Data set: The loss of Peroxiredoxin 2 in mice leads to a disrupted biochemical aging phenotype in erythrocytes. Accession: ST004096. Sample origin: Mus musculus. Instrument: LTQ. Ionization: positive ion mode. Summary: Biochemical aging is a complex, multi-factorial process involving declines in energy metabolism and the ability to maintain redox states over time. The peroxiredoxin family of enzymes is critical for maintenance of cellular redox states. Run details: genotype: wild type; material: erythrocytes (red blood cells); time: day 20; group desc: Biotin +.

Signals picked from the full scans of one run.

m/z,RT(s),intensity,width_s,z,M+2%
596.1,272,6.9e3,3,-,-
270.1,272,3.0e4,3,-,-
399.3,272,1.5e4,10,-,-
679.8,272,8.1e3,2,-,-
518.9,272,7.5e3,4,-,-
537.1,272,6.5e3,3,-,-
214.1,272,3.9e4,3,-,-
115.2,272,1.9e4,32,-,-
289.1,272,1.4e4,34,-,-
529.0,272,1.2e4,2,1,-
379.2,272,8.2e3,4,-,-
377.2,272,7.7e3,3,-,-
524.3,272,7.1e3,3,-,-
687.9,272,6.6e3,4,-,-
236.1,273,3.2e4,3,-,-
360.3,273,1.1e4,3,-,-
406.5,273,6.3e3,3,-,-
408.4,273,1.5e4,10,-,-
342.2,273,9.8e3,7,-,-
540.9,273,9.3e3,2,-,-
540.0,273,8.7e3,2,-,-
558.3,273,8.4e3,4,-,-
405.4,273,7.2e3,3,-,-
384.3,274,1.5e4,8,-,-
542.1,274,7.8e3,3,-,-
551.9,274,7.4e3,2,-,-
718.3,274,6.7e3,2,-,-
460.2,274,6.6e3,6,-,-
533.9,274,9.2e3,2,-,-
728.5,274,7.6e3,3,-,-
500.0,274,7.5e3,2,1,-
548.7,274,7.4e3,2,-,-
434.3,274,6.9e3,3,-,-
208.2,274,5.1e4,5,-,-
232.1,274,5.0e4,3,-,-
267.2,274,2.5e4,3,-,-
282.2,274,1.3e4,9,-,-
434.0,274,1.2e4,3,-,-
552.4,274,9.7e3,2,-,-
578.3,274,8.6e3,2,-,-
386.3,275,1.4e4,4,-,-
433.2,275,1.3e4,2,-,-
563.2,275,1.2e4,2,-,-
306.1,275,1.2e4,16,-,-
400.5,275,1.2e4,6,-,-
559.0,275,1.2e4,2,-,-
320.1,275,9.1e3,14,-,-
568.4,275,7.7e3,2,-,-
435.3,275,7.6e3,10,-,-
436.2,275,6.5e3,6,-,-
233.1,275,3.9e4,3,-,-
473.2,275,3.8e4,2,1,-
572.9,275,2.1e4,2,-,-
385.3,275,1.7e4,18,-,-
353.1,275,8.8e3,11,-,-
574.2,275,8.5e3,1,-,-
436.9,275,6.9e3,6,-,-
388.1,276,4.0e4,2,-,-
465.3,276,1.2e4,2,-,-
536.2,276,1.0e4,4,-,-
564.3,276,8.3e3,4,-,-
504.4,276,7.7e3,3,-,-
517.1,276,7.4e3,1,-,-
461.9,276,6.5e3,8,-,-
583.9,276,2.8e4,3,1,-
284.2,276,1.9e4,5,-,-
393.2,276,1.7e4,3,-,-
305.2,276,1.1e4,2,-,-
371.2,276,1.1e4,3,-,-
456.1,276,9.9e3,14,1,-
341.2,276,8.6e3,10,-,-
435.0,276,8.0e3,5,-,-
580.0,276,7.5e3,3,-,-
348.1,276,7.4e3,7,-,-
466.1,276,6.8e3,4,-,-
594.9,276,2.5e4,2,-,-
312.2,276,2.3e4,5,-,-
288.0,276,2.1e4,8,-,-
453.6,276,1.4e4,3,-,-
591.2,276,7.7e3,3,1,-
537.1,276,7.6e3,3,-,-
571.4,276,6.7e3,2,-,-
374.2,277,1.1e4,5,-,-
315.1,277,5.4e4,2,-,-
337.2,277,3.7e4,2,-,-
431.2,277,2.4e4,2,-,-
595.3,277,2.2e4,2,-,-
410.2,277,1.5e4,5,-,-
601.7,277,1.3e4,2,1,-
368.3,277,1.3e4,5,-,-
340.3,277,1.1e4,11,-,-
476.3,277,8.8e3,2,-,-
366.3,277,8.0e3,4,-,-
590.8,277,7.9e3,2,-,-
416.1,277,7.8e3,5,-,-
398.1,277,7.2e3,3,-,-
798.3,277,6.6e3,3,-,-
269.2,278,4.3e4,3,-,-
207.0,278,3.7e4,37,-,-
425.6,278,1.7e4,5,-,-
286.1,278,1.7e4,12,-,-
599.8,278,1.2e4,2,-,-
432.3,278,1.2e4,2,-,-
608.3,278,1.1e4,2,-,-
606.5,278,9.3e3,4,-,-
358.1,278,7.8e3,5,-,-
520.6,278,7.3e3,3,-,-
617.1,278,4.4e4,3,1,22
261.1,278,2.2e4,4,-,-
605.9,278,1.4e4,3,-,-
493.9,278,8.2e3,4,-,-
361.3,278,7.7e3,15,-,-
609.7,278,7.5e3,3,-,-
349.1,278,7.0e3,6,-,-
507.5,278,6.6e3,3,-,-
627.9,279,2.5e4,2,-,-
352.2,279,1.7e4,4,-,-
629.5,279,1.5e4,3,-,-
373.2,279,1.4e4,5,-,-
624.2,279,1.2e4,3,-,-
614.2,279,6.3e3,2,-,-
615.2,279,4.5e4,2,-,-
639.1,279,4.0e4,2,1,-
357.2,279,1.1e4,17,-,-
415.3,279,1.0e4,7,-,-
508.7,279,9.2e3,3,-,-
671.5,279,6.8e3,3,-,-
478.0,279,6.3e3,3,-,-
631.4,280,9.3e3,3,-,-
439.2,280,8.4e3,9,-,-
645.4,280,6.6e3,4,-,-
410.7,280,2.2e4,3,-,-
650.1,280,2.2e4,3,-,-
651.3,280,2.1e4,1,1,-
484.2,280,1.9e4,2,-,-
523.5,280,1.1e4,3,-,-
635.8,280,1.1e4,2,-,-
652.8,280,8.2e3,2,1,-
524.7,280,8.0e3,3,-,-
637.1,280,6.9e3,3,-,-
513.3,280,6.6e3,2,-,-
241.1,280,4.9e4,3,-,-
240.0,280,3.9e4,4,-,-
533.5,280,1.6e4,3,-,-
532.4,280,1.3e4,3,-,-
656.6,280,1.3e4,2,-,-
378.1,280,6.7e3,3,-,-
459.4,280,6.2e3,4,-,-
245.1,281,5.5e4,3,-,-
661.1,281,3.4e4,2,1,-
541.3,281,2.6e4,3,-,-
296.1,281,1.6e4,8,-,-
339.2,281,1.1e4,6,-,-
529.9,281,9.6e3,2,-,-
353.1,281,9.0e3,3,-,-
832.2,281,6.7e3,6,-,-
672.1,281,4.3e4,1,1,-
242.1,281,2.0e4,9,-,-
534.2,281,1.8e4,3,1,-
540.1,281,1.5e4,2,-,-
685.5,281,1.5e4,4,-,-
667.7,281,1.4e4,3,1,-
659.0,281,1.2e4,2,-,-
636.6,281,1.0e4,3,-,-
663.6,281,9.2e3,3,-,-
679.2,281,6.9e3,2,-,-
683.1,282,5.3e4,3,-,-
177.0,282,4.5e4,87,-,-
550.1,282,4.0e4,1,-,-
810.9,282,1.5e4,3,-,-
435.5,282,1.4e4,10,-,-
533.0,282,1.0e4,3,-,-
350.2,282,9.4e3,4,-,-
677.4,282,7.6e3,3,-,-
697.3,282,7.0e3,3,-,-
694.1,282,5.1e4,2,-,-
337.1,282,1.8e4,7,-,-
552.0,282,1.5e4,3,1,-
555.4,282,1.3e4,2,-,-
436.0,282,7.8e3,8,-,-
688.6,282,7.0e3,3,-,-
449.4,282,6.8e3,3,-,-
315.2,283,3.7e4,2,-,-
564.4,283,3.1e4,1,1,-
557.5,283,1.5e4,2,-,-
554.0,283,1.4e4,2,-,-
450.2,283,6.7e3,3,-,-
573.2,283,4.0e4,2,-,-
569.8,283,4.0e4,2,-,-
410.4,283,2.3e4,2,-,-
412.4,283,2.0e4,4,-,-
562.7,283,1.9e4,2,-,-
703.5,283,1.8e4,2,-,-
247.1,283,1.6e4,17,-,-
409.5,283,1.4e4,8,-,-
571.7,283,1.4e4,2,-,-
701.0,283,1.4e4,3,-,-
305.2,283,1.3e4,9,-,-
712.8,283,1.3e4,1,-,-
703.0,283,9.5e3,2,-,-
